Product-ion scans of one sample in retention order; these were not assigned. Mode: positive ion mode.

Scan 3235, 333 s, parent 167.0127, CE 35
Peak m/z	RelativeIntensity
56.9647	113
79.0541	32
84.9597	999
93.0699	22
94.0732	22
102.9703	147
104.0576	140
107.0855	25
109.0648	22
120.9810	31
121.0842	676
125.9864	40
143.9970	22

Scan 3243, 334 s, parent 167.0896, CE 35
Peak m/z	RelativeIntensity
56.9647	140
79.0541	47
84.9596	999
93.0697	22
94.0731	25
95.0490	24
102.9702	158
104.0575	212
107.0854	31
109.0647	24
120.9808	28
121.0841	979
125.9862	56
132.0523	29
143.9968	30
167.0895	32

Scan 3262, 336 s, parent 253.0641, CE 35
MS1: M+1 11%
Peak m/z	RelativeIntensity
62.9816	120
67.0541	135
75.0261	221
75.8997	88
93.0366	273
98.9841	573
253.0644	999

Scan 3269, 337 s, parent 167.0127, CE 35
Peak m/z	RelativeIntensity
56.9647	120
79.0541	40
81.0697	25
84.9596	881
94.0731	37
95.0490	28
102.9702	127
104.0575	216
107.0855	25
109.0646	37
120.9807	28
121.0840	999
125.9862	25

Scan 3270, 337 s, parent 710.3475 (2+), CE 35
Peak m/z	RelativeIntensity
129.1021	390
149.5907	124
149.5987	148
149.6066	385
149.6150	624
149.6239	695
149.6324	435
149.6404	176
149.6484	188
149.6644	120
178.2840	246
189.1236	354
217.1366	186
409.3775	142
488.4308	131
503.8763	145
515.2491	272
550.7695	999
551.2707	652
616.2899	226
673.3298	167
810.7555	136
930.4239	455
931.4288	145
1100.5291	521
1101.5369	320
1231.5724	530
1232.5796	312

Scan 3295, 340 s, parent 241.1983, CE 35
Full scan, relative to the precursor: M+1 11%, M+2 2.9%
Peak m/z	RelativeIntensity
67.0542	42
75.0260	790
93.0366	999
115.0576	51
119.0526	43
177.8865	37
241.1988	284

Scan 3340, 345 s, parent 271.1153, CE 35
Peak m/z	RelativeIntensity
67.0542	322
75.0260	970
81.9241	318
93.0364	999
118.8823	328
189.9238	365

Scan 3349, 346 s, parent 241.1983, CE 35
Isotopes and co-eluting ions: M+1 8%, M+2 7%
Peak m/z	RelativeIntensity
75.0260	813
93.0366	999
115.0572	69
146.8680	37
213.1673	83
223.1166	37
241.1987	444

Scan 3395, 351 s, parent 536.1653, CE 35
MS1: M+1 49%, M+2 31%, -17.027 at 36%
Peak m/z	RelativeIntensity
73.0466	109
77.0249	24
91.0572	81
91.1075	31
149.0449	291
165.1389	30
167.0554	177
213.1170	31
221.0839	62
225.0432	85
276.8484	32
281.0515	445
283.0311	67
299.0621	999
344.9769	292
346.3459	28
359.0292	84
360.4332	29
374.3948	27
397.1843	27
406.4921	28
415.0376	215
502.8883	27
503.1083	273
519.1393	74
536.1655	59

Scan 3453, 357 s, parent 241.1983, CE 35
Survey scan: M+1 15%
Peak m/z	RelativeIntensity
75.0260	706
79.0542	44
81.0697	54
93.0365	999
93.0699	41
95.0856	47
108.8491	37
110.9856	39
115.0573	102
115.1367	39
115.8979	35
115.9361	37
116.0527	57
124.1581	49
141.0734	45
160.9473	36
185.0936	34
185.1026	34
213.1668	66
241.1987	376

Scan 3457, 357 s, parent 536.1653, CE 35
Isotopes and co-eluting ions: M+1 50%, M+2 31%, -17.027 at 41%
Peak m/z	RelativeIntensity
73.0466	128
91.0572	78
124.0888	28
149.0448	310
161.1283	29
167.0552	226
221.0846	75
223.0637	60
225.0427	85
239.0950	72
266.3073	27
281.0511	377
283.0303	94
299.0620	999
341.0169	34
343.0012	32
344.9767	206
359.0287	133
397.9054	38
415.0370	184
417.1753	29
503.1077	282
519.1396	62
521.7333	30
536.1660	59

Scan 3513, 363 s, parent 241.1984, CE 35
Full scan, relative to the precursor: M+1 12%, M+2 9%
Peak m/z	RelativeIntensity
59.0311	36
75.0260	710
93.0366	999
95.0854	59
115.0573	120
116.0526	47
135.9299	32
154.8282	33
213.1670	74
221.2287	37
236.8945	34
241.1988	396

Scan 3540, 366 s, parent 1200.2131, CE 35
Peak m/z	RelativeIntensity
244.0938	365
357.1417	327
1109.7432	374
1135.7504	314
1165.5706	464
1165.8297	384
1193.7781	369
1196.1310	485
1196.4520	349
1196.7842	557
1196.9406	389
1196.9883	358
1197.1786	327
1197.6040	399
1198.1323	315
1200.1953	999

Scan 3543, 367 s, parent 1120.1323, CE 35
Peak m/z	RelativeIntensity
178.2849	370
244.0932	612
1037.9156	349
1086.5244	344
1111.7900	440
1115.7936	392
1116.4012	500
1116.5348	728
1116.9340	376
1117.1489	415
1117.2830	999
1117.4625	800
1117.8708	806
1118.5377	394

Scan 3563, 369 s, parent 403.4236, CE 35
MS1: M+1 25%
Peak m/z	RelativeIntensity
142.1590	346
143.1625	196
202.2167	999
203.2201	850

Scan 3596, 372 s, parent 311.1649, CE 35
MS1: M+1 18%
Peak m/z	RelativeIntensity
99.0566	24
123.0414	53
136.0617	33
237.1107	58
311.1655	999

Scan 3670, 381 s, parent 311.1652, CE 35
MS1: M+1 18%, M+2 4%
Peak m/z	RelativeIntensity
66.0325	17
75.0260	20
92.0636	20
139.8565	21
161.1283	23
208.7800	19
257.1296	20
293.1548	31
311.1655	999

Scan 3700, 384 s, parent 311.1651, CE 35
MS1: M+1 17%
Peak m/z	RelativeIntensity
68.9595	17
74.0104	16
81.9170	18
136.0621	28
195.0993	28
293.1553	30
311.1654	999

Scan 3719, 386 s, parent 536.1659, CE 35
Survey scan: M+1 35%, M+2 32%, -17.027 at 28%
Peak m/z	RelativeIntensity
73.0467	102
91.0573	66
109.9275	26
123.9174	26
149.0449	279
167.0553	211
221.0844	33
223.0638	50
225.0436	45
239.0953	50
250.0781	24
256.2530	24
281.0513	320
283.0311	36
299.0621	999
344.9770	180
359.0291	126
415.0374	201
503.1081	243
519.1404	84
536.1681	41

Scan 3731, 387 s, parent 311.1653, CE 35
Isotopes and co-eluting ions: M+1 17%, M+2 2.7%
Peak m/z	RelativeIntensity
65.0333	17
136.0620	15
137.0410	15
251.1257	17
293.1538	26
311.1654	999

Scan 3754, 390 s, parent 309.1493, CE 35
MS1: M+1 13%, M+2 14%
Peak m/z	RelativeIntensity
58.0831	28
103.8483	37
139.8920	36
157.9776	29
309.1496	999

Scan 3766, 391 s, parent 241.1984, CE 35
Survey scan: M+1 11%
Peak m/z	RelativeIntensity
67.0543	45
72.0573	31
75.0260	699
75.9572	29
81.0700	52
93.0365	999
93.0697	44
101.0006	28
115.0573	64
116.0527	35
136.1650	28
199.9960	37
213.1671	70
241.1986	430

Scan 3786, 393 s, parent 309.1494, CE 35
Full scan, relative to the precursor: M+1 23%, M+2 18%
Peak m/z	RelativeIntensity
97.8650	22
125.0302	21
229.7439	24
309.1496	999

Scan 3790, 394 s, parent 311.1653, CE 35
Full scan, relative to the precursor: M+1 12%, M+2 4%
Peak m/z	RelativeIntensity
131.0841	13
136.0619	17
194.9029	18
252.9987	16
293.1549	24
311.1654	999

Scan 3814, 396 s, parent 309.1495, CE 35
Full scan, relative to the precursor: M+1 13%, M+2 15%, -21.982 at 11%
Peak m/z	RelativeIntensity
72.0062	19
76.0785	19
86.0089	18
168.9295	24
309.1497	999

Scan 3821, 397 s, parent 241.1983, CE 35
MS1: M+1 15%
Peak m/z	RelativeIntensity
57.9124	32
59.0312	34
72.8802	29
75.0259	740
81.0697	30
93.0365	999
115.0572	70
116.0524	47
168.0808	31
172.9902	39
175.9041	31
188.0221	28
241.1984	389

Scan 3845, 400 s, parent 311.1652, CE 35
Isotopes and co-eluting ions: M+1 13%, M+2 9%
Peak m/z	RelativeIntensity
62.9734	19
72.0253	19
123.0415	27
136.0618	20
226.0432	19
237.1100	71
250.7791	20
286.0164	22
293.1552	35
311.1655	999

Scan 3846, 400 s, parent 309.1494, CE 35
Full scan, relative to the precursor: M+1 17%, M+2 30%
Peak m/z	RelativeIntensity
71.9583	16
186.7923	16
191.9821	15
235.2240	15
257.9907	17
285.0348	18
309.1497	999

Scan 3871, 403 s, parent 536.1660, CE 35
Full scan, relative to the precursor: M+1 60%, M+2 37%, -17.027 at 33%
Peak m/z	RelativeIntensity
73.0467	104
91.0571	52
95.9096	24
149.0448	265
167.0551	165
184.0726	24
221.0841	52
223.0642	51
225.0433	54
239.0952	85
281.0513	350
283.0313	49
299.0622	999
316.9612	27
326.9648	27
344.9771	154
359.0287	81
392.7030	24
400.3003	24
407.9267	25
415.0088	36
415.0371	166
429.9141	24
460.2294	27
472.4412	23
503.1077	190
519.1391	71
536.1672	60

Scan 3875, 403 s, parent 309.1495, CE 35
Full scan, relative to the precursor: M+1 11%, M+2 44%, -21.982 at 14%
Peak m/z	RelativeIntensity
120.1018	21
184.9328	20
255.7975	19
292.1624	19
309.1496	999

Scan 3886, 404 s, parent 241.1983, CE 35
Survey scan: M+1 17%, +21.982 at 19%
Peak m/z	RelativeIntensity
69.0698	32
72.0042	28
75.0260	752
81.0697	32
81.9545	28
93.0365	999
99.0259	27
115.0573	97
116.0525	78
132.0115	30
179.0309	31
201.1624	33
213.1670	91
241.1985	391

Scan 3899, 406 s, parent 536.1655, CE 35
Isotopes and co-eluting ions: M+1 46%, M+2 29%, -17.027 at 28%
Peak m/z	RelativeIntensity
73.0466	113
84.0400	22
91.0571	73
133.1738	23
149.0449	276
167.0552	201
174.9595	28
189.0848	21
217.8917	25
221.0845	47
223.0633	44
225.0430	87
239.0948	64
257.0676	22
265.0203	35
281.0512	440
283.0308	95
299.0620	999
341.0174	38
344.9767	250
359.0287	98
415.0374	169
503.1082	292
509.3680	25
519.1393	94
536.1663	43

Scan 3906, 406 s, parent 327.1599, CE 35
Peak m/z	RelativeIntensity
98.9840	999
123.0417	24
125.0208	52
139.0366	22
145.9418	20
153.0523	43
167.0678	53
174.9921	142
181.0835	69
183.0812	21
224.7434	20
251.0010	25
296.1389	21
309.1496	22
327.1599	149

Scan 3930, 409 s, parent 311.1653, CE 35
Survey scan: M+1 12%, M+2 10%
Peak m/z	RelativeIntensity
75.0260	27
93.0367	57
95.0858	29
123.0415	34
136.0615	45
137.0571	41
137.0653	37
139.0198	23
185.0437	28
216.8083	28
251.1251	42
293.1558	34
300.1533	33
311.1653	999

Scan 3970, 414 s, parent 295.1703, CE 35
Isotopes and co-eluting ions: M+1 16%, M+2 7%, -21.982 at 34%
Peak m/z	RelativeIntensity
63.9482	28
75.0259	62
90.9291	29
117.1217	28
126.8299	34
295.1704	999

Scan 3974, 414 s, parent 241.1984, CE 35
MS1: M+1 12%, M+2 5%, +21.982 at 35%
Peak m/z	RelativeIntensity
67.0541	31
75.0260	866
81.0700	31
93.0366	999
93.0699	29
95.0854	33
109.1012	30
115.0574	116
116.0525	52
119.0521	28
121.1011	28
180.8007	28
184.1551	26
213.1673	66
223.1883	36
241.1988	444

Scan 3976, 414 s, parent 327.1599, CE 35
Peak m/z	RelativeIntensity
98.9840	999
125.0211	38
153.0521	28
167.0675	35
174.9922	140
181.0836	68
251.0000	36
262.9291	21
327.1605	136

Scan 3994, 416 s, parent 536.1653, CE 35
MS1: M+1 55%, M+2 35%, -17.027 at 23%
Peak m/z	RelativeIntensity
73.0467	113
81.0001	23
82.0711	23
91.0572	84
149.0449	321
150.8554	23
155.9543	26
160.0977	22
167.0553	180
221.0851	65
223.0634	42
225.0430	90
239.0953	43
265.0209	31
281.0514	405
283.0305	67
299.0622	999
324.9856	32
326.9644	31
344.9770	264
359.0291	108
415.0374	250
503.1088	294
519.1394	84
536.1659	49

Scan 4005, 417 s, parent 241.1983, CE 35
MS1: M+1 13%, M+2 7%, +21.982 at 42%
Peak m/z	RelativeIntensity
55.0543	24
59.0311	48
64.0403	31
69.9403	23
75.0260	838
81.0334	28
81.0696	31
93.0366	999
95.0336	31
95.0856	45
110.0529	23
115.0574	69
116.0528	34
119.0525	43
213.1667	48
241.1988	423

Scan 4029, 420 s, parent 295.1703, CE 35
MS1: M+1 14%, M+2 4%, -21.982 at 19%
Peak m/z	RelativeIntensity
75.0258	22
76.0585	20
78.9686	19
93.0364	24
112.8811	19
165.2010	18
200.8009	21
293.0764	20
295.1705	999

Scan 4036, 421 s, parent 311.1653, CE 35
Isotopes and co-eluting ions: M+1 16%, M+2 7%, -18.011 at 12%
Peak m/z	RelativeIntensity
75.0259	55
87.9271	39
91.0542	39
93.0365	98
136.0618	48
170.0161	33
183.8804	35
242.8429	37
275.2016	43
293.1943	67
298.8348	43
311.1656	999

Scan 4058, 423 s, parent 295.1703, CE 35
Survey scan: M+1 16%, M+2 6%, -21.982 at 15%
Peak m/z	RelativeIntensity
64.9247	13
93.0365	26
109.0649	17
204.8272	18
295.1705	999

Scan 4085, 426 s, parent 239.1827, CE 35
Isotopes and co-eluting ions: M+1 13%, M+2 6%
Peak m/z	RelativeIntensity
55.0541	47
59.0311	35
67.0541	26
75.0260	793
77.0417	37
79.0543	26
81.0698	58
89.0597	29
91.0573	28
93.0366	999
93.0699	27
95.0856	27
105.0335	31
115.0573	168
116.0525	46
119.0527	26
121.1015	23
123.0808	22
129.0730	66
133.0680	54
141.0733	24
143.0889	48
157.1045	35
163.0753	26
163.1478	22
169.1044	45
221.1723	36
239.1830	209

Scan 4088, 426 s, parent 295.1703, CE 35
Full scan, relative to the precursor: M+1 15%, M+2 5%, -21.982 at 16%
Peak m/z	RelativeIntensity
136.9909	14
276.9118	14
295.1705	999

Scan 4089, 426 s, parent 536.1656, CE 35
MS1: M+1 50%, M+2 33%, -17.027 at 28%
Peak m/z	RelativeIntensity
73.0466	84
91.0572	49
96.9896	21
149.0449	261
167.0553	152
169.0602	21
170.0491	23
221.0842	46
223.0639	42
225.0430	53
239.0952	79
265.0203	26
281.0513	388
283.0302	67
299.0622	999
326.9665	26
338.3289	21
344.9770	166
359.0291	100
415.0375	202
460.2194	21
481.4542	22
489.4580	23
503.1085	265
519.1409	84
520.9667	24
536.1642	48

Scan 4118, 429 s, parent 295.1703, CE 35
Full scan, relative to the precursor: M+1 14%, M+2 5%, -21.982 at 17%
Peak m/z	RelativeIntensity
70.0132	10
75.0259	13
90.9765	14
93.0365	22
93.9280	11
123.0803	14
132.8370	10
145.1925	10
277.1629	20
295.1703	999

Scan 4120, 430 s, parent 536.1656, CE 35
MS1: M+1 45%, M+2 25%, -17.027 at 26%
Peak m/z	RelativeIntensity
71.0596	27
73.0466	102
81.9598	21
91.0572	60
149.0449	288
167.0554	188
221.0845	47
223.0639	63
225.0430	69
239.0949	56
265.0199	27
281.0513	357
283.0309	94
299.0622	999
341.0177	40
344.9771	197
359.0286	93
408.8920	26
415.0375	205
503.1080	266
519.1393	83
536.1661	62

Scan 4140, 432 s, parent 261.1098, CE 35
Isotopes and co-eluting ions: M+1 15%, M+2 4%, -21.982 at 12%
Peak m/z	RelativeIntensity
62.0583	53
78.0241	55
78.8884	58
93.0366	71
95.0335	62
118.9213	56
123.8506	61
178.0729	66
261.1100	999

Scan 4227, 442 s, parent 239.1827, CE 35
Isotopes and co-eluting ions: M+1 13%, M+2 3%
Peak m/z	RelativeIntensity
55.0541	47
67.0541	26
75.0260	595
77.0416	28
81.0698	49
93.0366	999
93.0698	24
95.0854	34
115.0573	169
116.0526	134
119.0522	24
129.0730	48
133.0679	71
135.1168	21
141.0730	21
143.0887	33
155.0888	25
157.1045	24
163.1481	21
169.1043	37
221.1721	26
239.1830	197

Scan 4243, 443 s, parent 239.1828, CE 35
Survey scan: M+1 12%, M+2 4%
Peak m/z	RelativeIntensity
55.0543	22
75.0260	719
77.0229	48
81.0699	28
93.0365	999
95.0333	53
109.1013	21
115.0573	78
116.0525	60
119.0523	29
213.1670	47

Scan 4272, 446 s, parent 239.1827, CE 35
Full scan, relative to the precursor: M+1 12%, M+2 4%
Peak m/z	RelativeIntensity
55.0541	56
67.0541	26
69.0698	29
73.0466	20
75.0259	627
77.0416	22
81.0697	44
93.0365	999
95.0854	29
115.0572	174
116.0525	154
119.0521	32
121.1010	28
127.0573	23
129.0729	60
133.0678	70
141.0728	26
143.0886	31
155.0885	26
157.1042	34
163.1482	26
169.1042	26
211.1513	21
221.1718	27
239.1828	201

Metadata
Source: Homo sapiens
Mass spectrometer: Thermo Orbitrap Fusion Lumos Tribrid
Study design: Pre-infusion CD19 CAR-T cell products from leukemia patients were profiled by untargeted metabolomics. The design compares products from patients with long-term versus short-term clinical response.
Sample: method: reversed-phase positive mode; material: pre-infusion CD19 CAR-T cells; clinical group: leukemia; sample source: CAR-T cells; outcome: Short term responders
Title: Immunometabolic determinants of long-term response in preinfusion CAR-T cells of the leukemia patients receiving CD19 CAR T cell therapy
